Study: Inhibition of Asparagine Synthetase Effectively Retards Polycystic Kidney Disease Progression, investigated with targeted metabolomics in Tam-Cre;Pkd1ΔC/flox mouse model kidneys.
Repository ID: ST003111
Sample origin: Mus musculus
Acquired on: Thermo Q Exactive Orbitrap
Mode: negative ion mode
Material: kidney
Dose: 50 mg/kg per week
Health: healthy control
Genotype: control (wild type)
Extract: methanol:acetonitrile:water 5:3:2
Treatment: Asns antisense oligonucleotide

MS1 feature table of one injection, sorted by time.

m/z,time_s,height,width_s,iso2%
429.180,126,5.2e5,15,-
283.191,126,3.1e5,2,-
389.292,126,3.1e5,2,-
640.292,126,2.5e5,3,-
412.171,126,1.8e5,8,-
405.268,126,1.7e5,7,-
435.278,126,1.5e5,13,-
346.177,126,7.9e4,1,-
301.202,126,7.4e4,4,-
463.289,126,7.1e4,1,-
351.189,126,6.9e4,3,-
758.498,126,6.9e4,5,-
392.284,126,6.7e4,2,-
127.040,126,5.9e4,7,-
98.907,126,5.7e4,2,-
489.147,126,5.4e4,9,-
545.264,126,5.4e4,4,-
523.419,126,1.3e5,1,-
790.560,126,1.2e5,14,-
163.040,126,1.2e5,1,-
421.263,126,1.1e5,14,-
365.203,126,9.9e4,7,-
197.118,126,8.9e4,2,-
548.263,126,6.8e4,2,-
157.051,126,5.4e4,4,-
86.025,126,5.4e4,4,-
259.137,126,5.5e5,1,-
80.917,126,5.0e5,4,-
377.299,126,3.6e5,5,-
311.117,126,2.8e5,11,-
786.529,126,2.7e5,12,-
245.121,126,1.4e5,1,-
375.278,126,1.4e5,2,-
807.501,126,9.5e4,6,-
165.019,126,6.8e4,4,-
373.223,126,6.3e4,5,-
295.155,126,6.0e4,1,-
343.231,126,5.7e4,2,-
253.144,126,5.6e4,3,-
95.025,126,5.5e4,5,-
211.127,127,1.9e5,7,-
177.092,127,8.6e4,1,-
241.145,127,7.9e4,4,-
335.223,127,6.0e4,3,-
359.120,127,5.6e4,2,-
286.210,127,5.5e4,1,-
371.138,127,6.0e5,11,-
473.218,127,1.9e5,1,-
395.244,127,1.5e5,1,-
708.446,127,7.7e4,7,-
255.160,127,6.2e4,4,-
420.287,127,5.8e4,2,-
585.352,127,5.7e4,4,-
384.258,127,4.2e5,2,-
241.108,127,6.1e4,4,-
271.148,127,5.7e4,4,-
251.060,127,2.4e5,1,-
195.139,127,2.1e5,2,-
413.166,127,1.3e5,11,-
180.067,127,1.3e5,1,-
479.321,127,9.3e4,2,-
384.175,127,8.3e4,8,-
373.045,127,7.1e4,3,-
223.134,128,2.8e5,2,-
419.283,128,2.2e5,7,-
341.233,128,1.7e5,2,-
444.198,128,1.2e5,9,-
459.260,128,1.2e5,2,-
871.626,128,8.5e4,17,-
199.134,128,5.7e4,1,-
372.141,128,8.3e4,6,-
243.160,128,1.6e5,2,-
890.591,128,1.1e5,3,-
751.548,128,9.8e4,14,-
297.207,128,9.7e4,3,-
205.123,128,8.6e4,1,-
141.017,128,5.0e5,5,-
253.123,128,2.7e5,1,-
222.077,128,2.0e5,1,-
816.576,128,1.9e5,17,-
325.079,128,1.4e5,1,-
551.361,128,1.1e5,1,-
245.103,128,9.6e4,3,-
249.150,128,9.5e4,2,-
373.135,128,9.0e4,12,-
248.080,128,8.3e4,5,-
219.088,128,7.8e4,14,-
789.527,128,6.8e4,7,-
93.824,128,6.6e4,6,-
791.564,128,6.4e4,13,-
371.244,129,6.1e5,1,-
434.266,129,5.1e5,1,-
431.184,129,4.4e5,1,-
374.245,129,4.3e5,1,-
285.207,129,3.8e5,2,-
389.273,129,3.2e5,15,-
420.251,129,2.9e5,1,-
419.152,129,2.8e5,20,-
169.123,129,2.2e5,2,-
299.223,129,1.9e5,2,-
207.139,129,1.7e5,1,-
442.329,129,1.5e5,1,-
219.103,129,1.4e5,1,-
863.487,129,1.3e5,1,-
359.262,129,1.2e5,11,-
498.262,129,1.0e5,2,-
385.172,129,9.7e4,6,-
313.202,129,7.9e4,4,-
863.563,129,7.1e4,5,-
399.239,129,6.4e4,7,-
840.533,129,6.2e4,11,-
202.076,129,5.9e4,2,-
314.242,129,5.7e4,2,-
443.196,129,5.2e5,12,-
389.324,129,3.1e5,8,-
357.207,129,2.9e5,1,-
566.346,129,2.2e5,3,-
375.310,129,1.6e5,6,-
351.217,129,1.4e5,2,-
430.183,129,1.1e5,12,-
309.207,129,7.0e4,8,-
369.264,129,5.8e4,3,-
802.560,129,5.8e4,2,-
289.166,129,5.5e4,2,-
839.487,129,4.5e5,1,-
352.202,129,4.2e5,14,-
384.177,129,1.3e5,3,-
307.205,129,9.3e4,2,-
237.150,129,8.3e4,3,-
922.490,129,7.5e4,9,-
155.071,129,6.7e4,4,-
241.181,130,4.4e5,2,-
541.305,130,1.1e5,1,-
387.239,130,8.4e4,2,-
355.107,130,7.9e4,4,-
113.024,130,7.7e4,2,-
93.824,130,6.4e4,1,-
593.390,130,6.2e4,2,-
736.493,130,5.9e4,5,-
368.226,130,5.6e4,5,-
96.167,130,3.8e5,1,-
446.170,130,3.3e5,13,-
631.516,130,3.0e5,2,-
381.195,130,2.2e5,11,-
523.295,130,1.3e5,1,-
359.048,130,1.2e5,1,-
371.066,130,1.1e5,2,-
406.307,130,1.0e5,6,-
565.396,130,8.3e4,1,-
239.127,130,7.7e4,1,-
80.917,130,5.2e5,4,-
503.163,130,1.2e5,7,-
66.010,130,1.0e5,15,-
585.492,130,9.8e4,1,-
160.038,130,9.4e4,19,-
348.203,130,7.7e4,8,-
965.427,130,4.8e5,1,-
96.390,130,2.1e5,1,-
307.078,130,1.0e5,1,-
241.217,130,8.2e4,8,-
167.144,130,6.7e4,1,-
312.254,130,6.6e4,1,-
129.019,130,6.4e4,3,-
433.262,130,6.1e4,3,-
180.034,130,6.0e4,2,-
342.178,130,5.5e4,3,-
451.291,131,2.5e5,12,-
253.181,131,1.5e5,3,-
293.176,131,1.2e5,2,-
367.168,131,1.1e5,7,-
389.340,131,7.2e4,5,-
428.185,131,5.8e4,2,-
194.082,131,4.1e5,1,-
297.171,131,2.2e5,1,-
268.947,131,2.0e5,1,-
404.292,131,1.8e5,8,-
510.263,131,1.1e5,7,-
289.087,131,9.0e4,2,-
612.387,131,7.4e4,5,-
213.186,131,6.5e4,2,-
91.305,131,6.1e4,6,-
245.103,131,5.9e4,3,-
312.172,131,5.8e4,2,-
367.199,131,5.5e4,1,-
778.515,131,2.8e5,1,-
941.427,131,1.1e5,1,-
93.824,131,8.4e4,2,-
418.271,131,6.3e4,6,-
480.310,131,5.6e5,3,-
535.403,131,2.9e5,6,-
93.501,131,2.4e5,1,-
327.218,131,1.7e5,2,-
136.863,131,1.4e5,4,-
267.197,131,1.3e5,2,-
384.178,131,1.0e5,4,-
515.235,131,9.5e4,12,-
455.267,131,7.9e4,4,-
345.283,131,7.7e4,3,-
385.154,131,5.6e4,2,-
525.434,132,5.7e5,1,-
